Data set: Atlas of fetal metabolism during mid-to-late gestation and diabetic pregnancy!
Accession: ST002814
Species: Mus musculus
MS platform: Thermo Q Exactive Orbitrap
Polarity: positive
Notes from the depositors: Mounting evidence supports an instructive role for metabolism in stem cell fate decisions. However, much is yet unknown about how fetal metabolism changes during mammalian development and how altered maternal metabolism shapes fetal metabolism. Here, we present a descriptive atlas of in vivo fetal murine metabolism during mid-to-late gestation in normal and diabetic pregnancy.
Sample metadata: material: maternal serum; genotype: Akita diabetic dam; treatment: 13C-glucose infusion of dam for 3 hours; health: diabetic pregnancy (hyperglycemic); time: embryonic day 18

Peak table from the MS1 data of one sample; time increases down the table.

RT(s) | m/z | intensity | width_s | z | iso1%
645 | 180.086 | 5.5e4 | 60 | 1 | 17
645 | 76.040 | 5.1e4 | 60 | - | -
645 | 157.013 | 5.0e4 | 23 | - | -
645 | 136.042 | 4.1e4 | 26 | - | -
645 | 238.091 | 3.4e4 | 19 | - | -
645 | 217.106 | 3.3e4 | 98 | - | -
645 | 224.076 | 3.0e4 | 16 | - | -
645 | 196.044 | 3.0e4 | 16 | - | -
645 | 140.006 | 2.7e4 | 16 | - | -
645 | 426.102 | 2.5e4 | 19 | - | -
645 | 393.999 | 2.4e4 | 19 | - | -
645 | 212.106 | 2.4e4 | 29 | - | -
645 | 314.033 | 2.2e4 | 19 | - | -
645 | 398.955 | 2.2e4 | 16 | - | -
645 | 392.010 | 2.0e4 | 16 | - | -
645 | 212.149 | 1.6e4 | 47 | - | -
645 | 215.060 | 1.6e4 | 13 | - | -
645 | 145.097 | 1.5e4 | 60 | - | -
645 | 332.053 | 1.5e4 | 75 | - | -
645 | 158.016 | 1.2e4 | 16 | - | -
645 | 622.004 | 1.1e4 | 16 | - | -
645 | 212.117 | 8.7e3 | 16 | - | -
645 | 189.148 | 8.5e3 | 63 | - | -
645 | 262.143 | 8.4e3 | 46 | - | -
645 | 447.345 | 7.7e3 | 77 | - | -
645 | 257.168 | 7.6e3 | 63 | - | -
645 | 226.107 | 7.2e3 | 23 | - | -
648 | 218.026 | 3.9e5 | 16 | 1 | 19
648 | 213.070 | 3.1e5 | 16 | 1 | 21
648 | 256.042 | 1.2e5 | 16 | 1 | 20
648 | 210.141 | 7.4e4 | 16 | - | -
648 | 120.065 | 6.9e4 | 60 | - | -
648 | 210.028 | 6.5e4 | 16 | - | -
648 | 209.982 | 5.0e4 | 13 | - | -
648 | 209.977 | 5.0e4 | 16 | - | -
648 | 363.138 | 4.7e4 | 13 | - | -
648 | 409.018 | 4.6e4 | 16 | - | -
648 | 256.029 | 3.4e4 | 16 | - | -
648 | 233.999 | 3.4e4 | 16 | - | -
648 | 111.008 | 3.0e4 | 16 | - | -
648 | 228.122 | 3.0e4 | 73 | - | -
648 | 507.092 | 2.4e4 | 16 | - | -
648 | 266.965 | 2.2e4 | 19 | - | -
648 | 410.021 | 2.1e4 | 16 | - | -
648 | 105.074 | 2.1e4 | 56 | - | -
648 | 523.070 | 2.0e4 | 16 | - | -
648 | 251.069 | 1.7e4 | 26 | - | -
648 | 274.040 | 1.7e4 | 13 | - | -
648 | 288.037 | 1.6e4 | 13 | - | -
648 | 334.232 | 1.4e4 | 23 | - | -
648 | 186.106 | 1.3e4 | 53 | - | -
648 | 277.198 | 1.2e4 | 57 | - | -
648 | 283.992 | 1.2e4 | 13 | - | -
648 | 236.072 | 1.2e4 | 82 | - | -
648 | 173.080 | 8.3e3 | 43 | - | -
648 | 179.048 | 6.9e3 | 33 | - | -
651 | 429.023 | 1.7e5 | 23 | 1 | 38
651 | 297.056 | 6.3e4 | 16 | 1 | 30
651 | 444.998 | 2.6e4 | 23 | - | -
651 | 176.092 | 1.6e4 | 60 | - | -
651 | 235.002 | 1.3e4 | 23 | - | -
651 | 292.992 | 1.3e4 | 16 | - | -
651 | 166.086 | 1.2e4 | 91 | - | -
651 | 365.206 | 9.7e3 | 74 | - | -
654 | 133.137 | 4.5e4 | 26 | - | -
654 | 213.120 | 4.1e4 | 19 | - | -
654 | 252.971 | 3.0e4 | 36 | 1 | 22
654 | 673.227 | 1.3e4 | 49 | - | -
654 | 448.084 | 9.3e3 | 30 | - | -
658 | 236.997 | 1.7e5 | 43 | 1 | 18
658 | 133.056 | 9.5e4 | 20 | - | -
658 | 344.184 | 8.9e4 | 16 | 1 | 15
658 | 347.105 | 8.9e4 | 16 | 1 | 30
658 | 133.113 | 7.3e4 | 13 | - | -
658 | 133.080 | 6.5e4 | 23 | - | -
658 | 116.084 | 2.2e4 | 20 | - | -
658 | 561.113 | 1.9e4 | 13 | - | -
658 | 133.104 | 1.6e4 | 17 | - | -
658 | 451.005 | 1.1e4 | 27 | - | -
658 | 253.046 | 8.5e3 | 13 | - | -
658 | 274.273 | 6.0e3 | 59 | - | -
661 | 364.243 | 1.7e5 | 26 | 1 | 17
661 | 163.107 | 7.8e4 | 23 | - | -
661 | 265.186 | 4.3e4 | 13 | - | -
661 | 177.087 | 4.1e4 | 20 | - | -
661 | 136.107 | 4.0e4 | 17 | - | -
661 | 70.066 | 2.2e4 | 17 | - | -
661 | 467.064 | 2.1e4 | 17 | - | -
661 | 253.055 | 1.9e4 | 17 | - | -
661 | 369.087 | 1.9e4 | 13 | - | -
661 | 357.248 | 1.4e4 | 23 | - | -
661 | 119.081 | 8.1e3 | 13 | - | -
661 | 410.998 | 7.3e3 | 13 | - | -
661 | 372.070 | 6.3e3 | 34 | - | -
661 | 188.175 | 6.3e3 | 59 | - | -
661 | 153.091 | 5.6e3 | 56 | - | -
661 | 111.081 | 5.1e3 | 52 | - | -
661 | 113.060 | 4.8e3 | 52 | - | -
664 | 155.079 | 3.0e5 | 20 | 1 | 8
664 | 177.061 | 4.3e4 | 16 | - | -
664 | 133.082 | 4.3e4 | 13 | - | -
664 | 133.092 | 3.7e4 | 20 | - | -
664 | 171.053 | 2.5e4 | 20 | - | -
664 | 275.037 | 1.4e4 | 13 | - | -
664 | 185.089 | 1.0e4 | 16 | - | -
664 | 138.052 | 7.0e3 | 13 | - | -
664 | 217.053 | 5.8e3 | 13 | - | -
664 | 72.081 | 5.3e3 | 24 | - | -
664 | 129.066 | 4.3e3 | 49 | - | -
671 | 334.974 | 1.8e4 | 37 | - | -
671 | 356.955 | 9.2e3 | 49 | - | -
671 | 218.149 | 7.5e3 | 24 | - | -
671 | 289.150 | 5.3e3 | 28 | - | -
671 | 412.951 | 4.9e3 | 17 | - | -
674 | 189.134 | 1.6e5 | 24 | 1 | 7
674 | 258.979 | 1.8e4 | 52 | - | -
674 | 337.048 | 6.2e3 | 49 | - | -
678 | 161.072 | 1.4e4 | 25 | - | -
678 | 161.147 | 1.0e4 | 21 | - | -
678 | 210.123 | 9.4e3 | 41 | - | -
678 | 353.025 | 6.8e3 | 49 | - | -
678 | 201.123 | 6.6e3 | 52 | - | -
678 | 145.049 | 3.2e3 | 36 | - | -
681 | 161.181 | 3.7e4 | 14 | - | -
681 | 161.105 | 3.4e4 | 18 | - | -
681 | 196.117 | 1.7e4 | 35 | - | -
681 | 397.118 | 7.5e3 | 18 | - | -
681 | 143.117 | 4.9e3 | 14 | - | -
681 | 253.179 | 4.1e3 | 42 | - | -
681 | 296.258 | 3.8e3 | 35 | - | -
681 | 108.081 | 3.7e3 | 42 | - | -
681 | 241.085 | 3.5e3 | 39 | - | -
681 | 204.159 | 3.4e3 | 25 | - | -
685 | 183.110 | 2.2e5 | 21 | 1 | 7
685 | 205.092 | 6.4e4 | 18 | 1 | 9
685 | 130.086 | 6.2e4 | 41 | 1 | 7
685 | 281.086 | 4.8e4 | 21 | - | -
685 | 372.215 | 3.5e4 | 21 | - | -
685 | 162.125 | 3.4e4 | 21 | - | -
685 | 375.136 | 2.8e4 | 21 | 1 | 29
685 | 144.102 | 2.5e4 | 28 | - | -
685 | 303.068 | 1.8e4 | 21 | - | -
685 | 205.118 | 1.4e4 | 21 | - | -
685 | 187.144 | 1.3e4 | 49 | - | -
685 | 199.084 | 1.3e4 | 18 | - | -
685 | 321.248 | 1.2e4 | 14 | - | -
685 | 245.084 | 8.2e3 | 18 | - | -
685 | 359.063 | 7.7e3 | 18 | - | -
685 | 221.066 | 7.6e3 | 14 | - | -
685 | 164.136 | 5.6e3 | 49 | - | -
685 | 188.139 | 5.1e3 | 14 | - | -
685 | 150.026 | 4.0e3 | 42 | - | -
685 | 141.127 | 4.0e3 | 36 | - | -
685 | 172.169 | 3.9e3 | 36 | - | -
685 | 202.107 | 3.9e3 | 28 | - | -
685 | 122.096 | 3.8e3 | 36 | - | -
685 | 227.200 | 3.2e3 | 21 | - | -
688 | 228.134 | 6.1e4 | 32 | 1 | 12
688 | 161.151 | 4.2e4 | 21 | - | -
688 | 161.107 | 4.1e4 | 14 | - | -
688 | 161.184 | 3.5e4 | 14 | - | -
688 | 161.075 | 3.3e4 | 21 | - | -
688 | 192.123 | 2.7e4 | 25 | - | -
688 | 161.100 | 1.2e4 | 14 | - | -
688 | 167.106 | 7.4e3 | 56 | - | -
688 | 342.169 | 4.5e3 | 42 | - | -
688 | 183.137 | 4.1e3 | 39 | - | -
688 | 157.170 | 4.0e3 | 42 | - | -
688 | 180.101 | 3.7e3 | 39 | - | -
688 | 95.061 | 3.4e3 | 32 | - | -
688 | 226.107 | 3.4e3 | 36 | - | -
692 | 173.128 | 2.3e4 | 32 | - | -
692 | 290.206 | 1.3e4 | 29 | - | -
692 | 183.974 | 5.6e3 | 32 | - | -
692 | 351.936 | 4.9e3 | 21 | - | -
692 | 212.080 | 4.8e3 | 39 | - | -
692 | 288.947 | 4.6e3 | 42 | - | -
692 | 78.956 | 4.2e3 | 21 | - | -
692 | 492.987 | 4.2e3 | 28 | - | -
692 | 187.096 | 3.7e3 | 32 | - | -
692 | 206.102 | 3.6e3 | 21 | - | -
692 | 113.096 | 3.5e3 | 28 | - | -
692 | 80.050 | 3.2e3 | 25 | - | -
695 | 250.037 | 7.3e4 | 22 | 1 | 12
695 | 198.943 | 1.7e4 | 52 | - | -
695 | 272.019 | 1.6e4 | 22 | - | -
695 | 240.924 | 1.2e4 | 39 | - | -
695 | 261.120 | 1.2e4 | 78 | - | -
695 | 300.891 | 7.9e3 | 39 | - | -
695 | 410.030 | 7.1e3 | 45 | - | -
695 | 198.000 | 6.8e3 | 46 | - | -
695 | 375.937 | 6.1e3 | 36 | - | -
695 | 216.066 | 4.8e3 | 39 | - | -
695 | 280.934 | 4.7e3 | 28 | 3 | 78
695 | 181.122 | 3.8e3 | 29 | - | -
695 | 288.195 | 3.6e3 | 32 | - | -
695 | 197.153 | 3.6e3 | 25 | - | -
699 | 319.160 | 1.1e4 | 32 | - | -
699 | 262.906 | 1.1e4 | 32 | - | -
699 | 354.035 | 1.0e4 | 43 | - | -
